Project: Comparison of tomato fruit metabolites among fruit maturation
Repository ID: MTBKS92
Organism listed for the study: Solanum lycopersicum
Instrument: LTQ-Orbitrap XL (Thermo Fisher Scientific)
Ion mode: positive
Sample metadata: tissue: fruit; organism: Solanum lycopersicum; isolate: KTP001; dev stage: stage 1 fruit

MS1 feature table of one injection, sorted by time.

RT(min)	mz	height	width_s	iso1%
0.35	578.153	3.8e4	21	-
0.38	578.220	4.6e4	13	-
0.38	578.198	3.8e4	25	-
0.41	578.178	3.9e4	11	-
0.41	578.254	3.6e4	17	-
0.44	327.028	4.9e4	13	-
0.68	111.005	4.9e4	7	-
0.70	577.910	8.8e4	9	-
0.70	577.840	6.7e4	7	-
0.70	577.964	6.5e4	11	-
0.72	412.921	2.7e5	5	-
0.72	261.031	2.6e5	5	-
0.72	296.943	2.6e5	5	-
0.72	186.044	2.5e5	5	-
0.72	102.970	2.4e5	9	-
0.72	218.984	2.3e5	5	-
0.72	249.046	2.3e5	6	-
0.72	145.017	2.1e5	5	-
0.72	187.082	2.0e5	6	-
0.72	353.947	2.0e5	5	-
0.72	257.977	1.9e5	5	-
0.72	228.968	1.9e5	5	-
0.72	160.993	1.9e5	5	-
0.72	227.984	1.8e5	5	-
0.72	122.537	1.8e5	7	-
0.72	112.112	1.8e5	10	-
0.72	111.006	1.6e5	5	-
0.72	189.097	1.4e5	5	-
0.72	190.060	1.4e5	10	-
0.72	231.035	1.3e5	5	-
0.72	149.953	1.2e5	5	-
0.72	214.918	1.2e5	5	-
0.72	286.958	1.2e5	7	-
0.72	174.025	1.2e5	6	-
0.72	113.532	1.2e5	7	-
0.72	255.939	1.1e5	5	-
0.72	190.056	1.1e5	10	-
0.72	148.976	1.1e5	5	-
0.72	577.937	1.1e5	6	-
0.72	472.247	1.0e5	27	-
0.72	328.898	9.8e4	5	-
0.72	578.039	9.2e4	9	-
0.72	143.050	7.6e4	7	-
0.72	578.104	7.4e4	6	-
0.72	190.094	7.2e4	10	-
0.72	468.913	7.0e4	7	-
0.72	658.105	6.9e4	6	-
0.72	346.957	6.8e4	28	-
0.72	220.981	6.4e4	5	-
0.72	198.470	3.6e4	11	-
0.74	327.049	2.2e5	18	-
0.74	327.054	2.1e5	9	-
0.74	143.997	1.9e5	5	-
0.74	190.059	1.8e5	27	-
0.74	190.063	1.6e5	6	-
0.74	190.043	1.6e5	9	-
0.74	190.076	1.6e5	6	-
0.74	190.055	1.6e5	27	-
0.74	578.120	1.5e5	6	-
0.74	190.066	1.5e5	30	-
0.74	190.047	1.5e5	7	-
0.74	122.532	1.4e5	6	-
0.74	577.991	1.4e5	12	-
0.74	578.011	1.3e5	7	-
0.74	199.251	1.3e5	7	-
0.74	190.031	1.2e5	6	-
0.74	263.933	1.2e5	3	-
0.74	190.039	1.1e5	9	-
0.74	197.041	1.1e5	7	-
0.74	190.092	1.0e5	6	-
0.74	190.026	1.0e5	7	-
0.74	577.897	9.6e4	8	69
0.74	577.879	8.4e4	6	122
0.74	199.338	8.3e4	7	-
0.74	124.024	8.2e4	6	-
0.74	457.018	7.4e4	12	-
0.74	198.461	7.4e4	26	-
0.74	797.021	7.2e4	6	-
0.74	199.174	7.1e4	7	-
0.74	198.456	7.0e4	17	-
0.74	199.247	7.0e4	7	-
0.74	577.869	6.4e4	10	-
0.74	254.942	6.2e4	5	-
0.74	199.273	6.1e4	7	-
0.74	190.100	5.8e4	14	-
0.74	140.962	5.6e4	7	-
0.74	199.268	5.6e4	10	-
0.74	793.844	5.4e4	10	-
0.74	199.240	5.3e4	24	-
0.74	190.014	4.5e4	13	-
0.74	335.770	3.9e4	8	-
0.74	190.126	3.8e4	6	-
0.76	578.065	1.3e5	19	-
0.78	110.071	1.4e5	5	-
0.81	185.069	2.3e5	5	-
0.81	429.240	1.4e5	5	-
0.81	234.181	7.8e4	9	-
0.83	273.136	2.8e5	7	-
0.83	194.033	2.1e5	5	-
0.85	399.090	1.7e5	4	-
0.87	327.061	2.9e5	4	-
0.87	199.259	2.9e5	5	-
0.87	190.072	1.6e5	19	-
0.87	578.096	1.6e5	13	58
0.87	190.050	1.6e5	26	-
0.87	190.081	1.3e5	19	-
0.87	189.135	1.2e5	3	-
0.87	578.021	1.1e5	6	59
0.87	578.075	8.9e4	4	-
0.87	546.597	8.7e4	7	-
0.87	578.171	8.2e4	4	-
0.87	578.370	7.9e4	13	-
0.87	190.098	7.3e4	16	-
0.87	190.016	6.3e4	27	-
0.87	190.113	3.9e4	19	-
0.89	578.287	1.2e5	7	-
0.89	578.385	1.2e5	13	-
0.89	578.462	7.1e4	9	-
0.89	199.276	4.7e4	14	-
0.89	504.305	4.5e4	7	-
0.91	476.161	2.6e5	14	-
0.91	129.066	2.5e5	5	-
0.91	543.132	2.4e5	9	28
0.91	190.046	1.3e5	22	-
0.91	578.317	1.2e5	6	-
0.91	489.193	1.1e5	5	-
0.91	307.043	1.0e5	7	-
0.91	190.036	9.8e4	27	-
0.91	448.166	9.3e4	5	-
0.91	475.177	8.5e4	15	-
0.91	578.193	7.7e4	18	-
0.91	190.023	7.1e4	30	-
0.91	457.030	6.9e4	10	-
0.91	578.497	6.6e4	7	-
0.91	658.118	5.6e4	11	-
0.91	190.010	4.4e4	30	-
0.91	170.009	4.0e4	36	-
0.93	298.150	2.8e5	5	-
0.93	161.092	2.8e5	5	-
0.93	112.051	2.7e5	5	-
0.93	134.081	2.5e5	5	-
0.93	199.256	2.2e5	19	-
0.93	244.093	2.1e5	5	-
0.93	282.120	2.0e5	5	-
0.93	114.091	2.0e5	5	-
0.93	148.097	2.0e5	5	-
0.93	190.053	1.7e5	19	-
0.93	159.051	1.7e5	5	-
0.93	289.092	1.6e5	7	-
0.93	337.090	1.5e5	3	-
0.93	217.130	1.5e5	5	-
0.93	249.037	1.4e5	7	-
0.93	191.103	1.4e5	7	-
0.93	260.053	1.3e5	7	-
0.93	276.119	1.3e5	3	-
0.93	204.087	1.3e5	9	-
0.93	578.298	1.3e5	14	-
0.93	190.078	1.2e5	30	-
0.93	187.108	1.0e5	6	-
0.93	190.086	9.7e4	30	-
0.93	101.060	8.9e4	7	-
0.93	351.069	8.5e4	11	-
0.93	680.034	7.6e4	27	-
0.93	190.090	7.5e4	18	-
0.93	159.077	7.4e4	9	-
0.93	578.413	7.1e4	10	-
0.93	122.027	6.7e4	11	-
0.93	190.019	4.9e4	26	-
0.93	190.109	4.8e4	13	-
0.93	198.457	4.3e4	16	-
0.95	170.081	2.7e5	5	-
0.95	147.029	2.5e5	3	-
0.95	332.134	2.2e5	5	-
0.95	177.039	2.1e5	6	-
0.95	162.076	1.9e5	8	-
0.95	310.087	1.8e5	6	-
0.95	148.073	1.7e5	14	-
0.95	157.013	1.6e5	3	-
0.95	578.242	1.5e5	7	-
0.95	296.098	1.4e5	6	-
0.95	327.040	1.3e5	5	-
0.95	578.185	1.2e5	18	52
0.95	144.066	1.1e5	5	-
0.95	578.205	1.1e5	17	-
0.95	326.072	1.0e5	14	-
0.95	578.325	1.0e5	14	-
0.95	457.039	9.0e4	10	-
0.95	190.029	8.4e4	24	-
0.95	198.466	8.0e4	12	-
0.95	198.463	7.9e4	18	-
0.95	578.131	7.8e4	13	-
0.95	131.047	7.6e4	9	-
0.95	473.106	7.2e4	8	-
0.95	119.083	7.0e4	9	-
0.95	199.235	5.0e4	17	-
0.95	259.081	4.4e4	22	-
0.97	121.065	1.8e5	6	-
0.97	374.108	1.3e5	3	-
0.97	578.159	1.2e5	12	-
0.97	190.069	1.2e5	22	-
0.97	578.255	9.2e4	14	-
0.97	152.054	6.5e4	7	-
0.97	578.037	6.5e4	8	-
0.97	223.118	6.3e4	24	-
0.97	154.086	6.1e4	8	-
0.97	841.046	5.7e4	10	-
0.97	576.030	4.7e4	8	-
0.97	190.103	4.6e4	22	-
0.97	304.150	4.2e4	14	-
0.97	335.775	3.9e4	16	-
0.97	190.140	3.5e4	17	-
0.99	498.929	2.0e5	9	-
0.99	123.044	1.9e5	6	-
0.99	119.049	1.6e5	5	-
0.99	524.197	1.4e5	8	-
0.99	137.079	1.4e5	5	-
0.99	166.086	1.3e5	17	-
0.99	578.356	1.1e5	6	-
0.99	176.103	1.1e5	14	-
0.99	457.023	8.1e4	11	-
0.99	231.014	6.0e4	6	-
1.00	407.031	1.8e5	10	-
1.00	578.053	1.1e5	6	-
1.00	578.082	8.0e4	6	-
1.00	332.074	6.5e4	10	-
1.00	444.986	5.5e4	11	-
1.00	241.155	4.9e4	11	-
1.00	231.008	4.2e4	9	-
1.00	500.927	3.9e4	8	-
1.02	327.055	1.4e5	9	-
1.02	690.956	1.2e5	10	-
1.02	577.989	7.3e4	10	-
1.02	192.055	5.1e4	8	-
1.02	230.971	4.6e4	14	-
1.04	577.839	1.1e5	7	-
1.04	575.131	1.1e5	15	-
1.04	230.997	1.0e5	7	-
1.04	126.055	9.0e4	40	-
1.04	130.053	8.8e4	7	-
1.04	577.906	7.8e4	14	-
1.04	578.008	6.4e4	7	-
1.04	284.018	4.6e4	22	-
1.04	577.886	4.4e4	9	-
1.06	176.092	1.4e5	15	-
1.06	577.804	6.9e4	9	-
1.06	167.022	5.4e4	7	-
1.08	395.067	2.7e5	13	-
1.08	146.081	1.9e5	34	-
1.08	557.120	9.5e4	11	-
1.08	577.874	7.9e4	8	-
1.08	133.099	7.0e4	9	-
1.08	577.851	6.4e4	12	-
1.08	110.060	4.5e4	14	-
1.08	577.692	3.7e4	8	-
1.10	343.123	2.3e5	14	-
1.10	474.218	1.5e5	8	-
1.10	327.062	7.9e4	7	-
1.10	577.764	6.8e4	6	-
1.10	312.165	5.9e4	13	-
1.10	577.750	5.7e4	7	-
1.10	214.011	4.6e4	7	-
1.12	619.044	6.0e4	14	-
1.12	552.177	4.4e4	11	-
1.14	577.942	8.1e4	12	-
1.14	603.072	6.9e4	15	-
1.14	607.081	6.6e4	13	-
1.14	302.039	5.9e4	16	-
1.14	577.975	5.8e4	34	-
1.14	226.011	5.0e4	8	-
1.14	307.102	4.3e4	9	-
1.14	206.026	4.0e4	9	-
1.14	589.070	3.7e4	11	-
1.16	181.090	4.4e4	13	-
1.16	291.020	3.5e4	5	-
1.16	349.025	3.3e4	13	-
1.18	369.011	8.3e4	7	-
1.18	337.062	8.1e4	9	-
1.18	351.014	4.6e4	7	-
1.18	517.125	4.4e4	13	-
1.18	210.941	3.7e4	6	-
1.18	591.108	3.4e4	11	-
1.20	340.124	2.6e5	7	13
1.20	427.017	1.3e5	14	-
1.20	397.056	8.3e4	11	-
1.20	109.028	6.6e4	34	-
1.20	296.058	5.9e4	11	-
1.20	177.023	5.4e4	5	-
1.20	577.730	5.3e4	12	-
1.20	129.055	4.5e4	26	-
1.20	111.080	4.3e4	18	-
1.20	382.029	4.3e4	13	-
1.20	113.060	3.9e4	17	-
1.20	339.050	3.7e4	6	-
1.20	175.060	3.4e4	7	-
1.20	185.117	3.4e4	14	-
1.20	200.044	3.3e4	8	-
1.22	122.096	9.3e4	19	-
1.22	118.088	8.6e4	7	-
1.22	810.415	6.2e4	7	-
1.22	577.701	3.8e4	11	-
1.24	141.018	2.0e5	6	-
1.24	371.316	4.6e4	16	-
1.24	141.959	4.5e4	6	-
1.24	181.071	3.9e4	14	-
1.26	662.214	7.9e4	5	-
1.26	187.097	5.1e4	21	-
1.26	578.122	3.9e4	8	-
1.26	143.070	3.8e4	12	-
1.28	103.112	2.0e5	18	-
1.28	238.092	1.6e5	6	-
1.28	112.051	1.2e5	8	-
1.28	577.966	9.3e4	10	-
1.28	172.061	7.6e4	9	-
1.28	244.093	7.0e4	6	-
1.28	222.097	5.0e4	11	-
1.28	127.075	4.3e4	4	-
1.28	109.101	4.0e4	18	-
1.30	385.061	2.7e5	4	-
1.30	263.087	2.1e5	5	-
1.30	348.070	1.9e5	5	-
1.30	256.129	1.8e5	4	-
1.30	332.134	1.7e5	4	-
1.30	124.039	1.6e5	6	-
1.30	162.022	1.4e5	5	-
1.30	664.116	1.1e5	5	-
1.30	137.060	8.9e4	5	-
1.30	309.088	8.8e4	8	-
1.30	372.114	8.0e4	5	-
1.30	321.093	7.5e4	5	-
1.30	594.115	7.3e4	5	-
1.30	123.055	5.6e4	10	-
1.30	230.985	5.2e4	9	-
1.30	274.092	5.2e4	5	-
1.30	211.058	4.8e4	5	-
1.30	404.035	4.2e4	5	-
1.30	233.113	3.6e4	9	-
1.32	215.016	2.9e5	9	-
1.32	162.076	2.6e5	5	-
1.32	188.092	1.3e5	8	-
1.32	230.994	1.1e5	8	-
1.32	152.071	1.1e5	6	-
1.32	154.086	8.2e4	5	-
1.32	577.827	7.6e4	6	-
1.32	188.055	6.3e4	29	-
1.32	107.070	4.9e4	11	-
1.32	186.076	4.8e4	6	-
1.32	220.060	3.9e4	16	-
1.32	117.055	3.4e4	18	-
1.34	438.980	2.9e5	10	-
1.34	615.035	1.8e5	8	-
1.34	423.017	1.4e5	9	-
1.34	599.058	1.3e5	9	-
1.34	327.058	1.1e5	6	-
1.34	232.994	9.1e4	8	-
1.34	577.864	4.8e4	15	-
1.34	577.775	4.7e4	10	-
1.34	437.973	4.5e4	6	-
1.34	577.792	3.5e4	9	-
1.36	407.031	1.3e5	10	-
1.36	212.008	1.1e5	9	-
1.36	106.050	8.9e4	9	-
1.36	153.091	4.3e4	23	-
1.36	114.055	4.3e4	11	-
1.39	113.035	1.5e5	5	-
1.39	287.980	9.0e4	17	-
1.39	245.077	8.5e4	5	-
1.39	577.905	8.5e4	17	-
1.39	262.998	8.3e4	24	-
1.39	268.946	8.3e4	6	-
1.39	166.072	7.2e4	10	-
1.39	577.986	5.9e4	20	-
1.39	318.191	4.4e4	5	-
1.41	578.044	9.1e4	13	-
1.41	577.996	9.0e4	15	-
1.41	428.212	7.1e4	6	-
1.41	176.055	6.9e4	10	-
1.41	578.088	6.6e4	20	-
1.41	460.973	6.4e4	6	-
1.41	307.150	3.6e4	5	-
1.43	199.259	1.6e5	7	-
1.43	327.077	1.5e5	14	-
1.43	474.218	1.1e5	11	-
1.43	312.165	8.9e4	16	-
1.43	578.132	8.8e4	6	-
1.43	578.269	7.1e4	14	-
1.43	221.092	7.0e4	6	-
1.43	294.155	4.8e4	14	-
1.43	793.851	4.6e4	40	-
1.43	199.276	3.6e4	18	-
1.44	327.070	1.6e5	13	-
1.44	322.107	8.7e4	8	-
1.44	578.164	7.1e4	18	-
1.44	198.463	6.4e4	18	-
1.44	199.339	4.8e4	14	-
1.44	131.750	4.2e4	13	-
1.44	165.063	4.0e4	12	-
1.44	198.466	4.0e4	31	-
1.44	797.031	3.7e4	17	-
1.46	132.114	1.1e5	15	-
1.46	132.084	9.2e4	9	-
